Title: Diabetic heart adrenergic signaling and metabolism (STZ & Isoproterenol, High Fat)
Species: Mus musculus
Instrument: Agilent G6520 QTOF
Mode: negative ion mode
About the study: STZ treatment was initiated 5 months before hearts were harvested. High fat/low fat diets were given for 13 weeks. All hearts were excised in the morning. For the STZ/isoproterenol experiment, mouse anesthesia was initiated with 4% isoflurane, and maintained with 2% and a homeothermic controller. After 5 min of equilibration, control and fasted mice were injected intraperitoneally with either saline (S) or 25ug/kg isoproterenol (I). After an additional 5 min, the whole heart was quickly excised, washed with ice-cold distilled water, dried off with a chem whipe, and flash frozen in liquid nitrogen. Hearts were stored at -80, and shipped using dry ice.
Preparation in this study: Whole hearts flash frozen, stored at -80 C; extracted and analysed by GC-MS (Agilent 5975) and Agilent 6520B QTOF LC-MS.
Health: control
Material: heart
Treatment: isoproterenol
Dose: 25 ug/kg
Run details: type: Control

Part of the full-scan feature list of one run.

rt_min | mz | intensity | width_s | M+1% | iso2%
14.39 | 145.052 | 8.7e2 | 26 | - | -
14.40 | 509.068 | 9.8e2 | 9 | - | -
14.40 | 292.816 | 9.0e2 | 4 | - | -
14.40 | 188.893 | 8.6e2 | 69 | - | -
14.42 | 577.989 | 3.8e3 | 10 | 18 | 10
14.42 | 662.080 | 1.7e3 | 10 | 42 | -
14.42 | 562.016 | 1.5e3 | 10 | 43 | -
14.42 | 764.488 | 9.6e2 | 39 | - | -
14.44 | 841.944 | 1.0e3 | 9 | - | -
14.44 | 736.007 | 9.3e2 | 10 | - | -
14.45 | 280.224 | 1.2e3 | 115 | - | -
14.45 | 278.836 | 1.1e3 | 77 | - | -
14.45 | 232.911 | 9.2e2 | 15 | - | -
14.45 | 737.997 | 8.3e2 | 10 | - | -
14.47 | 513.277 | 8.2e2 | 23 | - | -
14.49 | 204.903 | 2.8e3 | 93 | - | -
14.49 | 282.239 | 1.2e3 | 36 | - | -
14.50 | 292.815 | 1.1e3 | 22 | - | -
14.50 | 381.075 | 9.3e2 | 15 | - | -
14.54 | 325.015 | 8.8e2 | 26 | - | -
14.55 | 238.853 | 1.3e3 | 22 | - | -
14.57 | 253.037 | 1.3e3 | 8 | - | -
14.57 | 489.258 | 1.1e3 | 34 | - | -
14.59 | 419.043 | 1.0e3 | 4 | - | -
14.60 | 232.909 | 8.7e2 | 7 | - | -
14.62 | 461.256 | 9.0e2 | 9 | - | -
14.65 | 282.242 | 8.2e2 | 13 | - | -
14.67 | 156.903 | 8.6e2 | 4 | - | -
14.70 | 238.857 | 1.0e3 | 12 | - | -
14.74 | 210.990 | 1.4e3 | 9 | - | -
14.74 | 407.265 | 1.4e3 | 69 | - | -
14.79 | 442.119 | 8.2e2 | 53 | - | -
14.80 | 461.261 | 1.1e3 | 7 | - | -
14.88 | 515.263 | 8.0e2 | 67 | 51 | -
14.90 | 289.093 | 8.7e2 | 5 | - | -
14.93 | 258.909 | 8.4e2 | 45 | - | -
14.95 | 122.960 | 1.5e3 | 79 | - | -
14.95 | 383.040 | 1.1e3 | 12 | - | -
14.95 | 260.868 | 8.7e2 | 9 | - | -
14.97 | 399.015 | 2.2e3 | 12 | - | -
14.97 | 248.962 | 1.2e3 | 28 | - | -
14.98 | 489.259 | 1.2e3 | 28 | - | -
15.02 | 154.929 | 3.4e3 | 9 | - | -
15.03 | 261.006 | 8.9e2 | 11 | - | -
15.08 | 276.841 | 1.0e3 | 21 | - | -
15.13 | 154.937 | 3.0e3 | 12 | - | -
15.13 | 441.115 | 1.7e3 | 91 | - | -
15.15 | 345.076 | 1.2e3 | 43 | - | -
15.17 | 154.906 | 2.0e3 | 12 | - | -
15.18 | 258.025 | 1.1e3 | 11 | - | -
15.25 | 146.030 | 8.3e2 | 6 | - | -
15.25 | 449.271 | 8.1e2 | 50 | - | -
15.27 | 249.024 | 1.1e3 | 10 | - | -
15.33 | 272.043 | 2.2e3 | 9 | - | -
15.33 | 828.963 | 1.4e3 | 405 | - | -
15.33 | 249.020 | 9.7e2 | 23 | - | -
15.33 | 503.257 | 8.4e2 | 24 | - | -
15.35 | 407.261 | 1.2e3 | 10 | - | -
15.37 | 289.103 | 4.3e3 | 12 | 12 | -
15.37 | 116.952 | 1.6e3 | 118 | - | -
15.37 | 327.054 | 1.5e3 | 8 | - | -
15.38 | 271.092 | 1.0e3 | 12 | - | -
15.40 | 482.990 | 2.6e3 | 11 | - | -
15.40 | 467.017 | 1.6e3 | 12 | - | -
15.40 | 141.008 | 1.0e3 | 77 | - | -
15.40 | 488.265 | 8.4e2 | 8 | - | -
15.42 | 388.112 | 1.2e3 | 13 | - | -
15.45 | 387.101 | 3.9e3 | 11 | - | -
15.45 | 425.060 | 9.3e2 | 12 | - | -
15.48 | 461.257 | 1.5e3 | 76 | - | -
15.48 | 248.961 | 9.0e2 | 15 | - | -
15.51 | 472.227 | 8.1e2 | 13 | - | -
15.56 | 325.014 | 1.8e3 | 15 | - | -
15.56 | 249.023 | 9.0e2 | 12 | - | -
15.58 | 470.239 | 1.2e3 | 90 | - | -
15.58 | 388.115 | 8.8e2 | 32 | - | -
15.60 | 256.224 | 1.1e3 | 122 | - | -
15.61 | 345.065 | 1.5e3 | 11 | - | -
15.65 | 78.954 | 1.3e3 | 24 | - | -
15.65 | 210.915 | 9.2e2 | 17 | - | -
15.68 | 242.068 | 2.3e3 | 19 | - | -
15.68 | 122.974 | 2.2e3 | 14 | - | -
15.68 | 470.237 | 1.4e3 | 79 | - | -
15.68 | 143.038 | 8.2e2 | 33 | - | -
15.70 | 182.048 | 2.9e3 | 23 | - | -
15.70 | 96.963 | 2.2e3 | 20 | - | -
15.70 | 95.956 | 9.8e2 | 10 | - | -
15.70 | 488.256 | 9.1e2 | 24 | - | -
15.71 | 272.076 | 2.9e3 | 25 | - | -
15.71 | 366.000 | 9.4e2 | 28 | - | -
15.71 | 288.053 | 9.3e2 | 20 | - | -
15.73 | 308.062 | 3.5e3 | 29 | 15 | -
15.73 | 218.026 | 8.4e2 | 21 | - | -
15.75 | 447.256 | 1.0e3 | 128 | - | -
15.75 | 249.019 | 8.9e2 | 9 | - | -
15.78 | 249.023 | 8.3e2 | 10 | - | -
15.81 | 325.010 | 1.5e3 | 8 | - | -
15.81 | 122.970 | 1.4e3 | 10 | - | -
15.81 | 470.240 | 1.2e3 | 9 | - | -
15.83 | 345.070 | 1.4e3 | 21 | - | -
